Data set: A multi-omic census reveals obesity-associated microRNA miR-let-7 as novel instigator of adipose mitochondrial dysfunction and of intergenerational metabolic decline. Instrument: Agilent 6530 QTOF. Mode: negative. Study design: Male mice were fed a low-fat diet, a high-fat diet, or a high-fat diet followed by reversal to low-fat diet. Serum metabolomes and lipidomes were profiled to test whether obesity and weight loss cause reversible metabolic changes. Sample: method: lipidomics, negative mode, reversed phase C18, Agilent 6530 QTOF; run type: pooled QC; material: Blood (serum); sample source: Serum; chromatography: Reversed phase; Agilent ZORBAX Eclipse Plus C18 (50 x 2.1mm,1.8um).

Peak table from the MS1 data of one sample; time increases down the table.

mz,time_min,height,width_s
335.2188,3.81,6.6e2,49
791.0250,3.81,5.1e2,36
831.5058,3.81,4.6e2,17
417.0339,3.81,4.3e2,24
448.1801,3.81,4.1e2,31
240.0955,3.81,4.0e2,20
101.9340,3.85,8.7e2,89
537.0112,3.85,4.5e2,17
297.1522,3.85,4.1e2,17
807.5024,3.89,1.2e3,9
269.0901,3.89,6.6e2,26
235.1332,3.89,4.6e2,40
362.9817,3.89,4.1e2,28
551.0305,3.95,1.3e3,80
738.5032,3.95,1.2e3,15
762.5066,3.95,9.8e2,14
233.0276,3.95,8.5e2,12
539.0022,3.95,7.5e2,12
627.0181,4.00,1.2e3,80
874.5867,4.00,1.2e3,11
956.9725,4.00,6.8e2,61
447.2024,4.00,4.9e2,33
520.9656,4.00,4.6e2,8
876.5912,4.00,4.5e2,8
382.0149,4.00,4.1e2,15
633.0369,4.02,8.1e2,55
240.0615,4.02,6.5e2,17
300.0110,4.02,6.2e2,30
419.2348,4.02,4.6e2,31
490.2893,4.02,4.5e2,29
520.9096,4.02,4.4e2,12
655.4199,4.03,1.0e3,5
738.5087,4.03,8.9e2,14
761.5543,4.03,7.7e2,8
423.1396,4.03,7.6e2,49
763.5523,4.03,6.8e2,8
113.0720,4.03,1.4e3,17
181.0713,4.03,9.8e2,5
626.4826,4.03,8.9e2,8
115.0396,4.03,4.3e2,22
1036.9988,4.03,4.1e2,46
1081.6934,4.08,1.2e3,7
197.9623,4.08,1.2e3,89
740.5197,4.08,1.1e3,7
337.2261,4.08,9.5e2,11
455.0085,4.08,6.4e2,28
983.0078,4.08,6.2e2,105
785.0011,4.08,5.5e2,42
483.1377,4.08,4.9e2,16
321.0082,4.08,4.5e2,16
421.1560,4.13,1.4e3,62
764.5237,4.13,1.4e3,11
686.5226,4.13,1.2e3,11
423.3274,4.13,1.1e3,10
277.1833,4.13,1.1e3,28
335.2934,4.13,1.1e3,10
195.0840,4.13,6.2e2,12
490.2774,4.13,5.9e2,10
403.1217,4.13,5.2e2,18
240.9773,4.13,4.9e2,23
269.2444,4.15,8.9e2,39
401.1326,4.15,8.6e2,20
179.0569,4.15,7.4e2,44
325.1838,4.15,6.3e2,68
254.2214,4.15,6.0e2,14
772.5184,4.15,5.4e2,10
425.3599,4.15,4.4e2,20
101.0007,4.19,1.1e3,23
227.2005,4.19,9.4e2,39
684.4812,4.19,8.3e2,14
269.0873,4.19,7.5e2,40
340.1285,4.19,6.4e2,22
520.9032,4.19,5.4e2,14
217.1617,4.19,5.1e2,20
500.1741,4.19,4.2e2,21
889.6249,4.24,1.3e3,9
1001.6131,4.24,1.3e3,9
101.0065,4.24,1.2e3,38
461.3610,4.24,1.0e3,10
423.1453,4.24,9.2e2,46
462.3645,4.24,7.5e2,9
475.2093,4.24,7.3e2,44
388.0286,4.24,7.2e2,85
269.0926,4.24,6.2e2,37
294.1785,4.24,6.0e2,29
96.9689,4.24,5.3e2,14
301.0049,4.24,5.1e2,13
307.0281,4.24,4.1e2,16
941.5376,4.26,1.4e3,14
907.5337,4.26,1.4e3,6
138.0208,4.26,6.9e2,59
1129.5397,4.26,6.3e2,8
321.0018,4.26,4.1e2,14
829.5655,4.29,1.1e3,6
827.5084,4.29,6.5e2,7
311.1694,4.29,5.8e2,27
347.1482,4.29,5.7e2,59
793.5107,4.29,4.8e2,11
444.9797,4.29,4.5e2,56
342.1160,4.29,4.3e2,13
490.2866,4.29,4.2e2,7
421.1604,4.34,1.4e3,15
777.5756,4.34,1.4e3,8
397.3306,4.34,9.5e2,29
769.4996,4.34,7.2e2,6
113.1035,4.34,6.8e2,24
423.3322,4.34,5.7e2,13
417.0395,4.34,4.4e2,13
966.0046,4.34,4.1e2,40
847.5343,4.36,1.3e3,7
374.9962,4.36,8.1e2,13
171.0975,4.36,7.3e2,26
464.0127,4.36,7.0e2,44
203.0276,4.36,5.9e2,17
155.0261,4.36,5.7e2,12
169.0641,4.36,5.0e2,16
715.0339,4.37,5.5e2,50
876.5950,4.37,5.2e2,10
221.0140,4.37,4.3e2,11
225.0058,4.37,1.1e3,36
150.9987,4.37,7.6e2,36
917.5420,4.37,7.3e2,17
482.1485,4.37,5.6e2,33
102.9335,4.37,5.5e2,24
139.0047,4.37,5.3e2,4
539.0053,4.37,5.1e2,23
771.5180,4.42,1.2e3,24
233.0266,4.42,8.4e2,11
633.0302,4.42,7.5e2,22
467.3068,4.42,6.2e2,21
953.5400,4.42,5.7e2,17
285.1809,4.42,5.2e2,24
381.2286,4.42,4.6e2,15
113.0718,4.44,1.4e3,17
815.5532,4.44,1.2e3,13
766.5415,4.44,1.1e3,13
721.5013,4.44,9.6e2,7
709.0233,4.44,8.8e2,11
181.0710,4.44,8.5e2,15
160.9757,4.44,8.4e2,17
620.9987,4.44,7.6e2,41
785.5785,4.44,7.0e2,9
160.0605,4.44,6.0e2,44
895.5310,4.44,5.7e2,13
791.0132,4.44,4.3e2,35
373.0118,4.49,1.1e3,53
742.5394,4.49,8.4e2,13
874.5796,4.49,8.0e2,7
358.9942,4.49,6.9e2,13
320.9985,4.49,5.0e2,18
537.0155,4.49,4.2e2,14
669.0003,4.49,4.0e2,26
227.2007,4.53,1.1e3,34
870.5516,4.53,9.2e2,13
253.0308,4.53,8.8e2,46
767.5421,4.53,7.0e2,15
195.9921,4.53,5.3e2,24
756.5626,4.53,4.9e2,11
1007.5888,4.58,1.3e3,7
1454.8598,4.58,9.2e2,7
411.3488,4.58,6.8e2,34
744.5578,4.62,1.2e3,12
1147.5251,4.65,1.4e3,8
798.5370,4.65,7.8e2,6
557.4559,4.66,1.4e3,28
454.1187,4.66,1.2e3,54
779.5652,4.66,9.7e2,8
753.5475,4.66,8.2e2,11
1021.5261,4.66,8.1e2,8
1213.5548,4.66,7.8e2,6
971.5388,4.66,5.2e2,6
455.1071,4.69,7.8e2,27
718.5651,4.69,7.2e2,18
832.5565,4.69,4.1e2,23
777.5549,4.72,1.4e3,9
711.5143,4.72,1.4e3,8
873.5531,4.72,9.5e2,18
121.0311,4.72,6.8e2,24
973.5501,4.72,4.5e2,15
559.4702,4.77,1.4e3,19
282.2540,4.77,1.2e3,35
269.2470,4.77,1.0e3,43
367.3568,4.77,8.8e2,19
449.1521,4.77,8.6e2,38
415.3053,4.77,8.1e2,163
417.3272,4.77,7.0e2,38
490.2816,4.77,6.0e2,32
235.1287,4.77,5.4e2,31
426.3726,4.77,5.1e2,19
159.1100,4.77,4.7e2,23
397.2278,4.81,1.4e3,14
297.0857,4.81,1.4e3,16
174.0020,4.81,1.4e3,12
538.9982,4.81,1.4e3,13
482.1487,4.81,1.3e3,11
135.0310,4.81,1.3e3,12
363.2493,4.81,1.2e3,36
551.0323,4.81,1.2e3,16
456.9947,4.81,1.1e3,29
627.0177,4.81,1.1e3,17
